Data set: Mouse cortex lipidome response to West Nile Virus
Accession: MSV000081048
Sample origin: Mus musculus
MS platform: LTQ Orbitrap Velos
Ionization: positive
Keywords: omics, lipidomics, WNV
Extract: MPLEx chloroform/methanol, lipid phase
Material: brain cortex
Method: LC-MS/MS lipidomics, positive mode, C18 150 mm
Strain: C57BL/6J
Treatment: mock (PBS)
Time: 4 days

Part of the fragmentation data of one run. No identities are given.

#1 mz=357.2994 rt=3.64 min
113.1405,9 / 114.9764,38 / 132.9521,22 / 227.1067,18 / 245.0668,100 / 339.2442,11 / 340.1326,8 / 341.0037,4

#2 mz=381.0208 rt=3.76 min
136.0613,10 / 363.2744,100 / 381.0198,12

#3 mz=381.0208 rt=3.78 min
296.1168,3 / 323.1793,10 / 363.1979,100 / 364.1166,5

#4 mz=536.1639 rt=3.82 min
149.0445,52 / 167.0549,14 / 221.0838,14 / 223.0630,11 / 225.0415,4 / 239.0940,6 / 281.0505,63 / 299.0609,100 / 326.9647,4 / 341.0165,9
344.9753,19 / 359.0281,12 / 415.0356,47

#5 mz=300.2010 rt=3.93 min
194.1787,5 / 201.1874,4 / 254.2483,3 / 255.1518,12 / 268.1815,6 / 282.0924,27 / 283.1621,100

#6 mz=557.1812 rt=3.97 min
221.0335,4 / 247.0732,3 / 290.1453,3 / 291.0258,100 / 410.7677,4 / 411.4321,3 / 422.2659,4 / 426.2305,6 / 456.3614,5 / 459.5466,4
473.2417,4 / 473.9625,5 / 485.8972,7 / 495.2883,8 / 498.2980,4 / 499.1725,4 / 500.0920,5 / 508.4011,7 / 513.3819,10 / 514.2073,14
523.2793,6 / 539.2969,7 / 540.3143,22 / 541.3019,18 / 546.7463,3

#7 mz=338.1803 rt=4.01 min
106.8509,15 / 127.9642,12 / 144.9270,40 / 146.0229,13 / 165.8874,14 / 184.8882,27 / 221.1096,52 / 303.3051,16 / 306.2509,19 / 309.2195,13
320.1826,30 / 320.2339,100 / 321.2147,24

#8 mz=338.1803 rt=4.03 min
142.0516,5 / 176.0074,5 / 206.1363,6 / 211.1071,6 / 221.1773,6 / 233.1247,13 / 239.1072,8 / 249.2793,6 / 250.1974,9 / 251.2955,9
253.2472,6 / 257.1253,4 / 267.1344,7 / 275.0522,59 / 276.3033,8 / 277.1701,5 / 278.2715,15 / 279.1557,4 / 282.3014,4 / 286.1455,4
293.1317,100 / 293.9596,7 / 296.0644,5 / 302.2161,16 / 303.2782,12 / 306.1578,48 / 320.1804,94 / 321.2365,45

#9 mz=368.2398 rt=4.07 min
180.0494,5 / 194.1226,6 / 195.0833,5 / 197.1792,3 / 199.8022,5 / 210.1468,9 / 268.1419,3 / 274.0957,4 / 286.0297,6 / 287.0581,5
294.1297,3 / 305.1285,24 / 309.1761,4 / 310.0783,7 / 322.1882,4 / 323.1969,21 / 324.1851,4 / 327.1686,6 / 332.2783,10 / 333.1987,10
336.2040,6 / 340.1680,3 / 350.2134,100 / 351.2055,31

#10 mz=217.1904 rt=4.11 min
155.0228,18 / 157.1051,5 / 172.0332,100 / 173.1415,23 / 175.9518,9 / 185.1852,3 / 199.0090,34 / 200.0023,9

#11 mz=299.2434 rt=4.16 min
97.0243,5 / 107.0496,9 / 111.0802,7 / 125.0587,6 / 139.0753,26 / 153.0917,18 / 158.8493,7 / 170.1172,14 / 173.0958,11 / 191.1052,14
199.0728,26 / 215.1034,9 / 218.1062,7 / 218.1896,7 / 235.1448,11 / 236.2010,21 / 238.2166,14 / 239.1795,11 / 241.1894,7 / 247.1718,12
263.1811,7 / 264.1958,17 / 265.1801,26 / 266.8710,6 / 281.1889,28 / 281.2209,40 / 282.2058,100

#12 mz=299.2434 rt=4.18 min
145.0579,4 / 151.1872,3 / 199.0292,58 / 213.0409,5 / 215.2260,4 / 225.0616,4 / 226.0919,5 / 234.9375,6 / 238.1852,3 / 241.2170,52
254.2060,6 / 267.2005,31 / 281.2746,64 / 282.1880,100

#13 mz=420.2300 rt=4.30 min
127.1086,5 / 171.1227,5 / 249.0862,25 / 250.1019,37 / 263.0654,23 / 276.0952,8 / 294.1748,4 / 357.2806,18 / 362.1717,5 / 375.1893,14
384.2042,14 / 402.1904,100 / 403.3148,12

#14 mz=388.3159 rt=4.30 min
138.1274,100 / 199.7632,9 / 221.1105,81 / 232.0901,14 / 275.0953,12 / 315.9665,10 / 350.2278,15 / 352.2437,35

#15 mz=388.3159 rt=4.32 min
221.1280,3 / 294.3279,6 / 312.2468,18 / 325.2759,9 / 330.2235,100 / 343.1677,9 / 352.2436,6 / 370.1353,18 / 371.2077,14

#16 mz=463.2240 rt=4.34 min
221.1255,16 / 223.0916,3 / 249.0614,3 / 253.9768,4 / 319.0551,4 / 352.2453,10 / 401.2656,4 / 405.0513,4 / 430.2170,4 / 431.2260,10
444.3807,8 / 445.2653,100 / 446.1847,43 / 454.7927,4

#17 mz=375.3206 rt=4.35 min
107.8603,9 / 128.9530,30 / 139.1099,14 / 151.0746,10 / 155.1066,28 / 165.0738,16 / 170.1186,15 / 172.1324,72 / 172.1526,16 / 179.1217,9
205.0589,17 / 216.0963,62 / 217.0998,56 / 233.0840,67 / 234.0867,100 / 243.8609,9 / 249.1096,25 / 256.1273,41 / 257.1313,83 / 270.2439,18
277.2122,11 / 279.7348,12 / 305.2107,14 / 307.1717,42 / 357.1980,32

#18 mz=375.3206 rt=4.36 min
172.0717,100 / 212.0838,25 / 215.9662,9 / 256.2041,4 / 257.1096,10 / 270.2361,3 / 294.2253,65 / 305.2338,5 / 307.0629,6 / 312.1503,57
312.8126,6 / 330.1320,19 / 339.1938,4 / 357.2103,22 / 358.1906,3

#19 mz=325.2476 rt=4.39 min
237.1249,3 / 255.1890,11 / 262.2219,4 / 272.1763,23 / 273.1420,21 / 290.1576,100 / 291.1554,10 / 307.2127,32 / 308.1760,69

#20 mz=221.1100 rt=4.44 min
90.0690,3 / 129.0708,4 / 147.1233,12 / 149.0357,7 / 151.0484,4 / 175.0974,41 / 177.0105,3 / 179.1797,3 / 193.1448,18 / 202.2089,11
203.1393,100 / 204.2094,39 / 204.9349,4

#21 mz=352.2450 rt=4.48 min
159.1111,3 / 194.1362,6 / 208.1790,5 / 222.1710,4 / 265.1200,10 / 275.0544,100 / 289.1287,8 / 307.2192,6 / 320.2552,5 / 334.2466,30
335.2076,21

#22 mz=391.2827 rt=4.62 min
71.0523,7 / 113.0453,29 / 148.9772,93 / 167.0753,17 / 172.1351,3 / 260.9835,28 / 275.2122,3 / 279.1122,100 / 310.2904,3 / 328.3248,6
346.1989,29 / 373.1879,26 / 374.3271,5

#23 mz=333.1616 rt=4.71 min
137.1614,7 / 149.0371,5 / 150.0145,7 / 175.0881,9 / 179.1650,7 / 188.1713,5 / 207.0967,6 / 221.1105,89 / 231.0919,8 / 247.9945,5
250.1753,10 / 251.0858,14 / 255.0427,18 / 257.9625,8 / 259.2405,8 / 269.9425,42 / 273.0942,16 / 277.1439,6 / 279.1567,6 / 288.0876,15
289.2349,15 / 291.2875,27 / 297.3147,10 / 298.1740,15 / 299.2091,7 / 304.0187,10 / 315.2229,100 / 316.3121,36

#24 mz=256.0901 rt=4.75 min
141.1093,3 / 197.0601,5 / 207.0988,9 / 211.1332,22 / 220.0878,7 / 224.0251,5 / 225.0758,19 / 237.1398,18 / 238.0505,100 / 239.2016,18

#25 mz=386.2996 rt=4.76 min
92.0824,12 / 100.9146,10 / 103.8847,14 / 106.8536,13 / 109.0639,18 / 128.9538,16 / 138.1280,34 / 168.1716,12 / 168.9547,11 / 256.0875,21
269.2592,11 / 321.9159,11 / 327.2908,13 / 340.1470,46 / 350.2291,100

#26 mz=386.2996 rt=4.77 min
125.0541,4 / 138.9821,7 / 144.9643,4 / 188.0201,6 / 202.1930,6 / 210.9427,5 / 212.2124,6 / 222.2471,5 / 232.0549,4 / 250.0764,9
254.0189,6 / 260.0775,5 / 279.1687,6 / 285.9402,5 / 297.1074,6 / 310.2446,40 / 323.0154,23 / 323.6693,4 / 328.2089,25 / 328.9946,4
332.1651,5 / 340.3504,36 / 341.2487,39 / 348.2221,9 / 350.2411,65 / 368.2189,100 / 369.2499,29 / 377.7617,5

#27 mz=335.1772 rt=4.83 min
160.0320,4 / 204.1380,3 / 221.1599,52 / 233.1029,5 / 239.0565,5 / 290.1713,3 / 291.1816,3 / 299.1103,6 / 300.2019,4 / 317.2453,100
318.3875,7

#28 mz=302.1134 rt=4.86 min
123.0493,6 / 138.1566,10 / 157.0870,20 / 175.1389,16 / 185.1584,22 / 212.1236,7 / 217.0136,19 / 221.0819,29 / 230.1358,13 / 237.1213,19
239.1572,9 / 244.1771,4 / 256.0247,25 / 257.1366,100 / 257.9706,12 / 260.1779,14 / 267.1269,84 / 270.0264,6 / 274.2175,13 / 284.1909,83
285.0799,80

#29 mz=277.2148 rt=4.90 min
113.1128,5 / 122.1629,5 / 135.0820,7 / 136.0062,7 / 143.0292,5 / 145.0106,4 / 147.0625,24 / 149.0145,10 / 151.0423,6 / 161.1362,17
163.1814,8 / 165.1781,12 / 174.9654,6 / 176.1555,7 / 178.1797,4 / 179.2183,15 / 181.1817,8 / 189.1737,9 / 197.1820,5 / 207.1892,14
213.1183,6 / 218.0839,3 / 221.1125,12 / 231.2152,9 / 233.0444,7 / 235.1047,5 / 259.2245,100 / 260.2348,83

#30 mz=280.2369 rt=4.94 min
149.0171,3 / 156.1841,4 / 161.1693,3 / 165.1703,9 / 184.1765,6 / 204.1846,6 / 205.2543,8 / 206.1598,3 / 208.1966,5 / 220.0512,6
235.2114,4 / 236.1823,8 / 245.2574,24 / 245.9382,4 / 262.1548,75 / 263.2264,100

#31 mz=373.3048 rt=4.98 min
158.1650,7 / 172.1539,15 / 187.1200,14 / 191.1340,5 / 192.0675,4 / 210.2327,5 / 224.0409,4 / 227.0662,11 / 228.1444,14 / 233.0816,58
245.1324,5 / 247.1473,6 / 272.1236,6 / 288.0175,7 / 290.0901,75 / 291.2038,12 / 292.2937,46 / 301.2370,4 / 310.2739,68 / 314.1500,5
325.2608,5 / 328.2382,100 / 328.9774,10 / 337.3177,7 / 338.3438,5 / 355.1908,39 / 356.2603,98 / 357.1514,5

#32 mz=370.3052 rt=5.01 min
307.0157,8 / 325.1451,100 / 328.1960,4 / 335.3649,3 / 338.2883,6 / 352.2816,23 / 353.1921,12

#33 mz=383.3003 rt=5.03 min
325.2280,100 / 339.1018,4 / 351.2477,5 / 365.2769,23

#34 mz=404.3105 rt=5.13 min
158.0935,3 / 172.0430,12 / 185.1051,91 / 199.0898,8 / 206.1810,4 / 212.2423,3 / 221.1153,4 / 228.1591,8 / 233.1020,6 / 233.9803,4
241.0717,4 / 247.1120,7 / 276.1536,85 / 293.2036,4 / 294.1690,69 / 307.2258,4 / 321.0981,4 / 323.2068,26 / 330.3114,3 / 340.2357,4
341.2169,75 / 346.1903,12 / 359.1849,100 / 360.2118,7 / 368.3642,5 / 372.1626,5 / 386.2023,95 / 387.2016,12

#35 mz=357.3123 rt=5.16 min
115.0254,18 / 172.0771,3 / 188.9685,4 / 199.0522,3 / 227.2026,14 / 245.1787,35 / 265.1689,3 / 275.3077,3 / 276.2868,11 / 292.2926,10
294.1850,100 / 297.0452,31 / 299.2762,5 / 307.2576,5 / 310.3440,5 / 311.2392,4 / 312.2572,16 / 312.9947,4 / 321.2273,12 / 322.2221,3
325.3467,9 / 329.3759,5 / 339.1907,56 / 340.1207,39

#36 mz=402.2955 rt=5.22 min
172.1399,4 / 185.0468,7 / 292.1912,9 / 304.1672,7 / 321.2050,8 / 339.1527,92 / 344.2255,17 / 357.2376,100 / 366.3205,8 / 383.3818,3
384.3200,31 / 385.2256,11

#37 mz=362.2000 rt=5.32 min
140.0232,3 / 157.0136,7 / 159.0768,7 / 170.0443,4 / 206.0613,9 / 209.0129,6 / 226.1369,5 / 249.0957,4 / 279.0339,100 / 328.1006,3
344.0415,7 / 345.1192,95

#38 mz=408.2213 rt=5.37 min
210.0036,3 / 267.1380,11 / 307.0956,4 / 325.1799,6 / 345.0920,5 / 363.0982,8 / 373.2068,4 / 389.1849,16 / 390.1982,100 / 391.1679,76
408.2252,15

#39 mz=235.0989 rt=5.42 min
123.1070,5 / 140.0149,13 / 142.0671,4 / 151.9755,51 / 170.0849,19 / 171.1178,6 / 175.2243,8 / 177.1939,5 / 179.1642,3 / 189.0904,24
192.9884,5 / 199.0844,11 / 204.0737,8 / 206.0059,100 / 207.1322,8 / 208.1772,6 / 217.0167,35 / 218.1522,20

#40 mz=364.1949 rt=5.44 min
157.0472,4 / 159.1165,7 / 170.0180,3 / 208.0692,10 / 223.1179,4 / 249.0536,7 / 250.1386,6 / 278.9798,4 / 280.1385,7 / 281.1096,100
301.1195,14 / 319.1331,15 / 332.1954,5 / 346.1718,36 / 347.1383,93 / 347.9686,5

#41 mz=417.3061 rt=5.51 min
175.1080,8 / 199.1891,12 / 212.1329,17 / 221.1718,13 / 277.0948,8 / 289.1499,13 / 294.2689,10 / 310.0972,8 / 314.9998,14 / 319.2396,11
326.1098,15 / 328.3976,13 / 329.2276,8 / 332.0956,28 / 340.1468,8 / 340.9359,11 / 344.2350,8 / 354.0453,38 / 359.1083,97 / 370.3226,10
371.3895,14 / 372.1838,79 / 376.1302,8 / 380.8171,12 / 385.3031,17 / 399.1858,100 / 400.3019,44 / 401.3650,10

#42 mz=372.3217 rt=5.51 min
111.0440,100 / 128.9530,84 / 129.0544,68 / 130.0571,57 / 136.0624,48 / 158.1158,72 / 307.2391,70 / 354.3015,58 / 355.1548,59

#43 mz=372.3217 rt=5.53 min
129.0044,10 / 129.9681,5 / 147.0485,9 / 148.0773,6 / 169.0643,5 / 187.9103,7 / 241.2277,8 / 242.2358,19 / 246.0823,8 / 259.1761,35
260.1963,41 / 261.2080,4 / 272.1838,10 / 287.0662,7 / 290.1267,12 / 291.2232,22 / 296.3312,19 / 307.2868,15 / 308.9912,59 / 310.0965,7
314.2381,10 / 326.3097,14 / 327.1526,100 / 337.2084,11 / 340.3810,11 / 354.2463,67 / 355.4098,31 / 356.2082,36

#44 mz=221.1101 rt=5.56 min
111.0930,5 / 112.0032,28 / 129.0782,17 / 132.9997,23 / 149.1897,19 / 175.1839,100 / 176.0067,18 / 179.1160,38 / 185.1145,66 / 193.0959,79
203.1329,49 / 204.1535,34 / 206.1109,9

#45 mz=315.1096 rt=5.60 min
129.1404,37 / 142.1692,14 / 160.8379,4 / 171.1039,30 / 172.1966,39 / 173.0857,27 / 183.1437,6 / 185.1439,4 / 186.1854,37 / 187.1863,42
188.1690,6 / 202.9820,15 / 212.2042,12 / 212.8759,5 / 225.1212,5 / 241.2913,7 / 243.1135,100 / 243.8561,4 / 252.1811,4 / 253.2612,5
261.1656,15 / 270.2440,12 / 273.1255,5 / 279.2919,11 / 280.3125,6 / 296.3048,5 / 297.2614,69 / 298.1690,13

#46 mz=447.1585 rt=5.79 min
99.9052,26 / 101.0836,32 / 128.9544,43 / 149.0231,100 / 206.0743,42 / 221.1096,53 / 224.0816,45 / 233.0837,93 / 267.2090,30 / 326.6583,36
329.6642,39 / 346.1835,33 / 413.3043,50

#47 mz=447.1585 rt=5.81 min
137.0629,4 / 141.0417,20 / 233.1788,7 / 247.2719,4 / 249.1449,6 / 263.1494,12 / 289.1553,15 / 294.1910,3 / 307.2254,11 / 331.2114,3
344.3018,3 / 386.8729,4 / 405.7200,5 / 411.2050,8 / 412.2680,10 / 413.1451,5 / 415.2637,4 / 429.1505,100 / 430.3168,47 / 431.0902,14

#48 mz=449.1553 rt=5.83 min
98.9221,16 / 126.0474,18 / 167.0000,18 / 185.0277,17 / 206.0723,55 / 207.0753,32 / 222.7753,21 / 233.0835,74 / 234.0863,89 / 247.0987,21
249.1156,44 / 288.3083,19 / 296.7496,20 / 317.0454,19 / 337.0195,33 / 393.0856,100 / 431.2314,50

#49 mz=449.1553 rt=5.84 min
234.0538,5 / 235.1885,4 / 249.1011,5 / 251.1079,5 / 265.3126,4 / 391.1380,6 / 393.1213,46 / 413.2670,13 / 414.4895,7 / 417.2346,5
431.0844,100 / 432.1478,14

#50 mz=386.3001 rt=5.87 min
140.1802,6 / 154.8794,6 / 165.8308,21 / 170.0255,6 / 194.1852,5 / 197.1577,10 / 200.9733,5 / 206.0143,9 / 215.1147,7 / 225.2734,17
226.2859,12 / 232.0002,15 / 246.0842,21 / 249.7275,6 / 276.2248,12 / 280.1406,12 / 294.2915,5 / 295.1960,9 / 299.2744,6 / 323.1520,46
339.2752,14 / 341.0091,35 / 341.8694,28 / 348.2934,11 / 350.1983,95 / 354.2831,8 / 368.2431,100 / 369.2321,72

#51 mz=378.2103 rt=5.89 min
171.0555,6 / 173.1769,5 / 208.0047,9 / 221.0904,4 / 237.1692,3 / 249.1012,6 / 251.1194,21 / 293.1446,4 / 294.1029,11 / 295.0649,79
360.1497,32 / 361.1780,100
